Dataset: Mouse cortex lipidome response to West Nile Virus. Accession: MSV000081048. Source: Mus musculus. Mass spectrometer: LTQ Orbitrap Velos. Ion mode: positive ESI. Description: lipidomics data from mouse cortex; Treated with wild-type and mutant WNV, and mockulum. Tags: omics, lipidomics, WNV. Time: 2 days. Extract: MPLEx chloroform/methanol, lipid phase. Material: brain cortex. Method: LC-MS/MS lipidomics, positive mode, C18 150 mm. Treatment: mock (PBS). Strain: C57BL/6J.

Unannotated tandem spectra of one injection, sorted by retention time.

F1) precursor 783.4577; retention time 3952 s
m/e Intensity
409.431 100
766.378 82
407.400 72
408.480 50
389.350 44
765.415 33
391.438 19
339.990 13
183.945 13
341.019 10

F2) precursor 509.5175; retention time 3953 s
m/e Intensity
455.464 100
509.514 33
454.472 26
435.458 20
434.445 5
417.481 4

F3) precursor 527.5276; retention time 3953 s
m/e Intensity
509.611 100
376.314 16
517.969 11
451.434 9
453.651 8
472.272 6
455.475 4

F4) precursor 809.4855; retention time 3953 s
m/e Intensity
629.572 100
647.503 41
790.941 27
628.866 24
631.717 20
669.747 13
630.310 10
177.146 10
423.520 9
663.867 8

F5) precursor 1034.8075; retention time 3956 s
m/e Intensity
627.677 100
1034.800 26
431.361 14
341.381 12
430.392 10
1015.946 9
935.812 8
988.022 7
406.363 7
628.837 7

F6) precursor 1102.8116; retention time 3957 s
m/e Intensity
792.636 100
550.381 85
774.688 71
568.371 43
919.927 32
1043.627 28
1084.990 28
719.005 13
1046.754 10
492.401 9

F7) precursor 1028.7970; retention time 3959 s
m/e Intensity
968.501 100
764.572 61
401.208 42
972.216 32
969.874 30
644.692 24
629.551 19
1009.987 15
886.899 13
1010.755 13

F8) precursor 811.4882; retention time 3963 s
m/e Intensity
631.766 100
649.687 53
184.077 27
752.609 20
648.677 15
792.844 14
650.726 13
496.420 10
618.702 9
627.623 9

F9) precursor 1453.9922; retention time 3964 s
m/e Intensity
850.512 100
851.588 74
877.569 60
849.526 50
879.571 50
577.431 47
1268.378 47
880.356 46
852.926 45
878.518 40

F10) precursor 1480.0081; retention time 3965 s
m/e Intensity
877.534 100
878.614 85
603.562 70
601.945 63
876.542 57
879.500 54
602.632 44
852.433 40
1461.296 39
875.392 39

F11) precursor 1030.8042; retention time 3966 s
m/e Intensity
521.552 100
493.229 93
766.427 72
704.718 72
883.873 66
510.349 52
1011.979 52
985.002 51
987.051 51
632.318 50

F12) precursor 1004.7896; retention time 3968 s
m/e Intensity
987.912 100
962.139 55
986.110 53
668.595 51
905.405 44
945.146 36
397.962 35
969.357 35
569.720 33
885.805 30

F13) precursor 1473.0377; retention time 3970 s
m/e Intensity
898.600 100
897.550 97
873.599 72
874.614 72
849.545 59
850.588 48
871.482 47
924.601 35
872.540 34
876.608 33

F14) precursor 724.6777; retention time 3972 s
m/e Intensity
724.673 100
364.254 20
706.740 18
521.649 15
708.003 10
637.017 8
597.644 8
692.668 7
544.500 7
682.512 7

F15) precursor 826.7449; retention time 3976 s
m/e Intensity
808.860 100
664.895 26
821.375 22
819.795 22
768.841 22
783.625 20
387.264 17
559.079 17
728.688 17
515.429 16

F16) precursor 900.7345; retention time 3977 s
m/e Intensity
626.559 100
627.568 45
625.663 18
339.278 10
882.696 7
274.957 7
184.036 5
340.220 4

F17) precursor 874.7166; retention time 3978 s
m/e Intensity
601.611 100
600.547 31
599.554 8
184.064 7
856.666 5
607.492 5

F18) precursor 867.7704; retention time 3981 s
m/e Intensity
687.740 100
705.847 50
849.960 26
689.769 16
804.582 16
704.852 14
808.829 10
627.623 9
675.924 7
577.333 7

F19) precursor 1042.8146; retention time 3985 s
m/e Intensity
658.552 100
560.576 76
310.310 20
385.273 15
640.541 5

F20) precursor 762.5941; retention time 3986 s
m/e Intensity
184.115 100
744.809 12
186.013 9
478.383 5
642.930 5
476.390 5
718.686 5
588.676 5
690.812 4

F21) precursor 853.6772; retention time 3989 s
m/e Intensity
835.951 100
579.633 46
794.053 21
726.034 20
718.904 17
807.972 16
637.437 14
368.283 13
285.191 12
640.780 12

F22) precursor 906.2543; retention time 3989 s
m/e Intensity
355.069 100
359.027 82
221.084 69
341.017 55
149.044 54
299.061 48
225.042 42
281.050 39
285.009 32
429.088 29

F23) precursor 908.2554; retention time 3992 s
m/e Intensity
221.084 100
355.069 92
149.045 83
359.028 75
341.017 57
225.042 57
357.066 48
281.051 48
356.069 48
299.061 47

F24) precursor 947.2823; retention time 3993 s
m/e Intensity
673.596 100
672.612 72
707.616 29
657.835 27
827.195 24
785.880 24
929.986 23
929.341 22
651.785 22
472.571 20

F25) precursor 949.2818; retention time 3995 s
m/e Intensity
264.224 100
530.545 97
548.648 26
531.559 24
532.636 22
265.297 13
549.575 11
682.642 8
533.665 5

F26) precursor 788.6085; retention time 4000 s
m/e Intensity
184.018 100
392.265 16
770.824 14

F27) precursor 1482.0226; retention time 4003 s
m/e Intensity
877.546 100
879.657 81
878.629 79
880.614 51
602.751 43
604.572 37
605.641 33
876.724 33
1097.854 29
881.711 25

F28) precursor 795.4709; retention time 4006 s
m/e Intensity
615.636 100
633.620 51
264.332 37
265.262 18
777.095 12
555.695 9
368.378 7
768.131 7
617.658 7
616.795 6

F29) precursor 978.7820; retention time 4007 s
m/e Intensity
961.224 100
961.962 80
799.682 70
548.647 56
560.678 53
523.568 51
531.511 46
915.795 46
936.072 41
600.416 38

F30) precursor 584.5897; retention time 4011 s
m/e Intensity
567.464 100
299.312 59
440.440 56
329.329 36
417.862 36
401.378 35
217.167 28
369.175 26
544.497 23
541.505 22

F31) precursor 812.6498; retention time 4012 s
m/e Intensity
795.638 100
628.633 49
184.004 47
715.656 47
673.338 41
633.701 37
755.453 33
632.772 31
493.556 30
726.546 28

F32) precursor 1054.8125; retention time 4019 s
m/e Intensity
995.784 100
895.155 54
427.348 25
831.867 23
416.453 23
998.904 19
802.380 16
871.909 16

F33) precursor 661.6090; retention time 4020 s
m/e Intensity
643.669 100
265.295 85
292.253 59
397.345 50
293.216 37
642.708 31
321.277 29
323.358 26
247.229 19
587.595 17

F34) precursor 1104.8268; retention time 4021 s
m/e Intensity
1086.931 100
588.691 47
1006.129 24
551.117 23
1063.317 23
1062.549 22
932.866 21
480.900 20
482.500 16
865.002 15

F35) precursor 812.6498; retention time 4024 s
m/e Intensity
650.775 100
794.613 91
631.684 45
649.783 30
795.925 29
630.606 28
620.477 27
186.098 16
755.577 15
471.204 14

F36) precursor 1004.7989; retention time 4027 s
m/e Intensity
766.535 100
986.948 28
821.851 18
478.365 17
944.490 14
945.795 9
750.680 9
740.481 8
748.574 8
421.383 7

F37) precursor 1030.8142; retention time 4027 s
m/e Intensity
970.877 100
1013.080 75
974.753 62
849.728 59
973.851 50
574.839 41
721.770 40
632.630 40
846.798 36
973.061 34

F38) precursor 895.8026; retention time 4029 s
m/e Intensity
877.939 100
797.744 51
715.829 36
867.986 34
876.841 33
879.064 31
383.351 29
611.951 29
662.659 28
349.344 26

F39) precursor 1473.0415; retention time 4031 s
m/e Intensity
899.549 100
898.538 95
850.610 87
874.553 84
871.316 72
873.544 70
875.420 66
876.654 66
849.387 57
601.606 49

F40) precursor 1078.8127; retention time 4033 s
m/e Intensity
1078.826 100
1061.398 27
690.752 21
1019.900 21
1018.593 17
980.475 15
1043.074 14
1062.321 12
966.468 12
293.241 12

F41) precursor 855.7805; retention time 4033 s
m/e Intensity
837.802 100
838.798 86
792.862 58
357.319 42
797.667 37
508.567 37
820.944 27
358.345 25
757.623 23
778.915 22

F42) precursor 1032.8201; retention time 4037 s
m/e Intensity
794.659 100
766.680 71
1014.688 69
767.659 59
955.145 49
749.537 48
951.980 46
849.240 45
977.088 44
962.564 41

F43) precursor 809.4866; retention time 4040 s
m/e Intensity
792.565 100
750.723 61
184.029 60
339.906 58
591.183 32
711.752 26
647.775 26
791.624 25
624.787 22
793.690 20

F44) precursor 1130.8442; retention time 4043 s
m/e Intensity
963.714 100
950.809 72
1100.578 68
701.697 65
802.869 64
579.208 60
791.691 47
577.606 46
1052.697 45
860.971 44

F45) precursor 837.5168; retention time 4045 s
m/e Intensity
652.688 100
819.961 85
507.202 64
818.645 49
645.645 35
675.766 35
811.796 30

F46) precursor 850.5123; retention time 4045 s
m/e Intensity
576.656 100
832.917 57
481.289 48
769.798 48
569.382 42
752.551 36
753.736 36
763.482 35
790.885 34
590.620 31

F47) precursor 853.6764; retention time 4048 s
m/e Intensity
755.603 100
835.609 63
539.785 43
809.902 34
472.120 32
776.553 31
844.227 27
566.470 24
579.619 19
607.469 18

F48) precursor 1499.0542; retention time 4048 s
m/e Intensity
873.581 100
897.591 98
923.556 97
899.574 84
849.637 75
900.698 73
599.263 70
922.621 69
874.572 60
895.666 56

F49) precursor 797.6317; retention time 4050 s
m/e Intensity
797.633 100
197.080 85
198.084 38
199.086 9
109.101 5
766.616 4
95.085 3

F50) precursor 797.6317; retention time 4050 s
m/e Intensity
197.044 100
198.044 40
765.745 40
779.621 39
601.584 30
545.639 22
766.852 20
613.693 20
701.571 20
741.650 20

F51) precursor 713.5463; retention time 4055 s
m/e Intensity
197.029 100
681.623 27
695.651 22
603.520 15
631.620 13
517.549 13
503.470 13
696.795 12
657.605 12
515.596 12

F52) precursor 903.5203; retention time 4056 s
m/e Intensity
903.560 100
902.627 61

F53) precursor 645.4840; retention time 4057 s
m/e Intensity
196.995 100
613.466 22
627.588 20
449.489 12
461.523 12
563.424 11
435.328 9
509.403 7
549.464 7
575.420 7

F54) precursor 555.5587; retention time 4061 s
m/e Intensity
483.564 100
537.534 97
294.997 60
238.152 48
465.561 47
147.174 47
315.263 41
467.987 37
161.165 34
163.211 31

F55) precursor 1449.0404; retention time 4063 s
m/e Intensity
873.465 100
852.528 71
871.464 63
899.469 55
900.495 52
849.496 47
823.435 32
850.844 32
872.502 32
824.402 31

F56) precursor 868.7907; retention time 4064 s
m/e Intensity
850.755 100
604.147 63
742.681 54
780.770 49
649.579 49
313.177 44
807.598 44
759.834 39
779.107 37
201.242 36

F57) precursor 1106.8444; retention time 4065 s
m/e Intensity
1079.542 100
971.595 56
820.784 52
1089.102 51
973.560 28
526.541 27
1062.992 25
912.565 23
1045.319 23
1050.766 21

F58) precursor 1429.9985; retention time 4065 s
m/e Intensity
274.968 100
578.522 44
1297.135 19
577.511 17
579.525 17
256.959 15
1268.475 12
916.929 9
470.945 8
95.085 8

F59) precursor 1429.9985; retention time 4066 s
m/e Intensity
779.744 100
1093.544 64
575.531 47
1088.370 46
1217.383 44
692.465 44
1413.109 41
775.221 37
553.375 30
1165.979 28

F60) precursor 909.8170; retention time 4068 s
m/e Intensity
891.138 100
656.582 71
894.061 47
657.373 45
655.469 44
342.285 40
509.375 38
825.464 36
867.847 33
285.221 29

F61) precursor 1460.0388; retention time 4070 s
m/e Intensity
1441.645 100
1460.018 77
883.525 65
1417.486 50
1409.244 45
857.807 37
851.487 33
899.611 31
881.555 30
832.799 29

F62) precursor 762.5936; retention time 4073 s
m/e Intensity
183.994 100
185.049 8
719.487 7
185.985 4

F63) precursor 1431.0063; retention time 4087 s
m/e Intensity
579.666 100
853.490 99
1392.954 75
683.517 53
854.557 47
1414.160 45
1166.174 45
855.552 37
1154.130 37
745.525 34

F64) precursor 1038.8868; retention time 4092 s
m/e Intensity
1021.123 100
1020.152 65
897.894 44
1010.330 34
1004.063 27
577.718 23
1006.960 19
609.766 18
1022.039 18
979.947 18

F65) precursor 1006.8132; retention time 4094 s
m/e Intensity
768.709 100
478.411 56
823.689 22
989.191 20
750.660 20
947.329 16
537.594 14
593.617 14
496.401 14
951.671 13

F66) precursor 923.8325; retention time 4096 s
m/e Intensity
649.628 100
905.976 71
907.448 27
767.877 23
902.202 18
906.795 15
895.112 14
741.747 12
650.309 12
641.416 12

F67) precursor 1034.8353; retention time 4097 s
m/e Intensity
768.611 100
749.802 75
1016.971 69
997.869 52
523.448 52
505.423 52
871.786 52
769.590 50
618.011 49
685.813 48

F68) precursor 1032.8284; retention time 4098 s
m/e Intensity
768.600 100
972.804 46
750.699 28
794.788 22
504.453 21
973.854 20
848.850 16
1014.701 14
616.659 13
776.769 12

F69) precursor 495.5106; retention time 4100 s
m/e Intensity
439.248 100
327.368 48
341.400 44
313.379 43
397.483 36
369.411 32
411.489 31
299.334 30
475.449 29
383.352 28

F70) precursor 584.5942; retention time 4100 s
m/e Intensity
567.522 100
566.603 42
357.218 33
484.364 28
463.673 25
438.409 24
531.655 21
474.550 18
407.906 17
528.508 17

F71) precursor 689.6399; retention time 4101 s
m/e Intensity
265.218 100
425.391 67
671.727 39
321.273 29
247.181 29
351.333 26
333.342 20
670.731 16
615.727 14
292.276 8

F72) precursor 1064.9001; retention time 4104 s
m/e Intensity
1047.149 100
922.647 68
955.959 40
883.105 38
1023.167 37
393.030 33
412.168 32
967.072 29
359.333 27
929.689 24

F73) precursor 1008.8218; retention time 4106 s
m/e Intensity
990.394 100
991.296 61
769.660 40
770.748 32
952.143 26
845.731 26
992.212 21
756.293 16
478.348 16
608.636 14

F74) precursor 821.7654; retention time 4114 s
m/e Intensity
184.073 100
106.847 28
766.254 24
369.171 22
566.609 21
213.158 20
302.165 19
198.871 18
520.475 18
530.483 18

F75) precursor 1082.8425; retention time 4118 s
m/e Intensity
1023.759 100
899.877 25
1022.770 9
1065.058 8
1024.467 5

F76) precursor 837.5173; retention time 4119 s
m/e Intensity
464.505 100
446.466 49
463.499 29
653.563 27
821.580 18
445.516 13
791.511 13
820.771 12
339.944 12
761.597 10

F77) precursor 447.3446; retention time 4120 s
m/e Intensity
289.187 100
141.098 60
307.282 33
429.450 17
99.134 11

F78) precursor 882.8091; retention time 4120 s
m/e Intensity
795.487 100
278.940 66
184.072 59
741.431 32
303.374 30
505.796 28
207.996 28
326.962 28
273.987 26
641.521 26

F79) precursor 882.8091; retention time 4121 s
m/e Intensity
864.852 100
821.660 21
851.788 16
771.745 15
865.716 15
280.983 15
867.708 14
630.857 13
876.379 11
256.994 11

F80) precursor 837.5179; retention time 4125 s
m/e Intensity
463.441 100
445.432 50
820.480 18
340.043 10
819.086 4

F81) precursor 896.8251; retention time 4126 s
m/e Intensity
837.266 100
878.068 69
711.773 64
809.673 49
623.529 39
879.158 38
624.179 31
713.494 30
642.340 28
833.971 27

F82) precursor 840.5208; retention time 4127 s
m/e Intensity
655.593 100
464.527 43
446.409 28
823.597 24
465.486 20
793.666 17
466.526 15
753.592 12
822.733 10
742.585 9

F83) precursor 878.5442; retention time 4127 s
m/e Intensity
604.604 100
790.216 11
603.434 9
595.661 7
806.307 6
626.042 6
387.392 6
527.621 5
820.652 5
783.901 5

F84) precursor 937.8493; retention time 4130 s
m/e Intensity
920.140 100
909.210 53
918.971 41
472.279 38
684.700 35
485.558 32
911.677 31
836.603 30
703.487 29
918.191 27

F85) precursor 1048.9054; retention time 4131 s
m/e Intensity
1030.955 100
602.612 92
868.990 60
620.802 46
604.757 43
988.791 33
630.750 31
1013.023 31
429.305 25
603.701 24

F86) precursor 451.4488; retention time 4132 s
m/e Intensity
397.370 100
377.390 13
379.443 6
359.392 4

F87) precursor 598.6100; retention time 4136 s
m/e Intensity
313.305 100
581.509 94
312.285 80
143.090 43
558.004 35
263.321 34
488.239 33
525.282 33
580.481 29
347.282 27

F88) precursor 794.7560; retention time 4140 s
m/e Intensity
794.763 100
614.666 84
264.315 44
632.736 37
653.716 16
777.806 14
423.485 11
776.797 9
523.505 8
465.486 6

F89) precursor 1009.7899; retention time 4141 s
m/e Intensity
184.073 100
185.076 30
186.076 16
503.296 5
111.018 5
96.898 5
504.066 5
462.400 4
661.711 4
437.723 4

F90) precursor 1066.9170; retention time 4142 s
m/e Intensity
1048.914 100
1049.970 30
1007.319 22
596.584 14
978.990 13
1003.995 13
440.359 13
640.673 12
442.091 11
581.618 11

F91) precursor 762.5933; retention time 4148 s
m/e Intensity
183.996 100
185.056 7

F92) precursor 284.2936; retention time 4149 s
m/e Intensity
284.291 100
200.243 7
220.199 5
193.999 4
248.230 4
229.216 4
249.085 3
214.161 3
203.172 3
268.222 3

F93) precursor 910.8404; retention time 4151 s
m/e Intensity
479.479 100
283.017 76
850.863 53
185.153 42
199.168 39
115.075 26
507.510 24
272.832 23
616.913 22
719.712 22

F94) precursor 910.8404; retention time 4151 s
m/e Intensity
892.815 100
868.927 49
601.621 39
814.822 32
608.644 28
886.213 23
891.886 23
893.594 21
658.574 20
364.689 19

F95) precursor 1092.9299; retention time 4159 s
m/e Intensity
1075.105 100
1074.301 54
465.464 38
521.665 32
950.769 31
1034.984 22
476.531 20
402.162 20
791.818 19
1087.739 18

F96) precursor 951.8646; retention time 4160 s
m/e Intensity
622.543 100
646.559 86
694.590 57
621.576 53
623.528 41
645.558 36
647.545 31
695.569 21
693.608 21
624.548 9

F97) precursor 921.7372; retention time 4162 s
m/e Intensity
576.637 100
575.727 47
904.840 41
650.583 23
621.620 18
600.751 14
886.940 13
312.283 10
649.817 10
522.608 9

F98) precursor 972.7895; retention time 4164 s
m/e Intensity
626.585 100
955.858 100
627.561 98
651.602 56
650.595 52
625.577 45
954.889 21
339.300 20
649.696 18
340.344 17

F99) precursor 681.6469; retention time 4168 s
m/e Intensity
681.638 100
663.666 8
341.325 7
625.480 6
649.692 6
664.658 3
621.587 3
650.646 2
445.383 2
653.785 2

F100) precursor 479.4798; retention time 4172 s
m/e Intensity
425.442 100
405.484 20
426.433 14
407.392 5
389.475 5

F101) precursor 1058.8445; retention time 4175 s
m/e Intensity
612.628 100
264.202 63
630.670 32
614.744 23
999.934 15
925.866 9
1040.964 6
710.625 5

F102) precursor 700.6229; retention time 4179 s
m/e Intensity
683.606 100
682.904 20

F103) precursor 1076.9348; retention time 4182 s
m/e Intensity
632.688 100
631.661 77
630.662 66
1059.032 56
648.703 46
1017.815 43
649.762 42
650.794 31
602.645 30
264.304 26

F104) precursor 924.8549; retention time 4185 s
m/e Intensity
621.508 100
669.498 45
622.529 21
670.588 11
645.533 7
597.575 7
599.656 5

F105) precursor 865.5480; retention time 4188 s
m/e Intensity
491.524 100
473.653 56
848.439 27
340.054 13
403.369 6

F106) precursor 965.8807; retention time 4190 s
m/e Intensity
947.384 100
657.504 91
636.542 80
948.204 65
949.012 65
878.430 60
655.516 55
291.178 52
855.046 48
929.121 44

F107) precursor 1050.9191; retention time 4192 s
m/e Intensity
1032.998 100
888.892 42
870.934 37
872.962 25
1034.063 24
991.708 23
869.906 21
622.610 20
887.937 17
722.488 14

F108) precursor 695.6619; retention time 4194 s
m/e Intensity
677.649 100
678.647 98
639.473 44
647.442 27
597.562 24
472.437 18
679.480 18
457.293 17
485.314 13
440.329 12

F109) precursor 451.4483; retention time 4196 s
m/e Intensity
397.415 100
377.428 17
379.345 5
398.282 4

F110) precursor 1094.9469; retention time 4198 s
m/e Intensity
1077.123 100
1050.989 34
1033.018 30
962.018 27
981.169 24
1035.481 18
1036.993 18
1059.698 17
707.458 17
1007.161 16

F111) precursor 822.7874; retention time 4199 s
m/e Intensity
184.073 100
550.485 89
551.494 73
95.085 69
549.476 67
548.484 64
577.509 52
109.101 51
496.080 47
624.860 46

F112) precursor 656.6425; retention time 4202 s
m/e Intensity
481.486 100
480.487 60
638.687 36
213.132 31
639.590 28
214.212 28
467.513 26
453.464 25
479.471 16
452.508 14

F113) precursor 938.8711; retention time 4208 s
m/e Intensity
921.251 100
922.069 48
919.963 41
631.696 38
291.213 30
543.531 30
878.497 30
879.872 25
864.715 25
265.703 23

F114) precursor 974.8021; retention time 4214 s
m/e Intensity
628.652 100
957.795 72
629.601 69
652.596 60
653.579 51
956.802 43
627.680 39
341.334 23
651.626 22
342.325 18

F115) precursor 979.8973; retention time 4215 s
m/e Intensity
650.653 100
694.542 73
674.643 44
651.567 41
649.622 39
695.531 35
693.613 28
673.710 18
675.598 15
696.521 11

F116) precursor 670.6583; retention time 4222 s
m/e Intensity
385.300 100
653.519 37
652.692 33
487.503 22
329.996 18
651.535 18
615.591 18
162.996 14
341.311 12
645.094 11

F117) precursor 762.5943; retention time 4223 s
m/e Intensity
183.991 100
185.072 7
744.818 6
621.616 5

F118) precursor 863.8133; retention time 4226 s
m/e Intensity
846.271 100
509.784 43
828.701 38
588.519 36
578.418 32
742.053 31
831.628 31
283.028 26
395.444 23
581.735 22
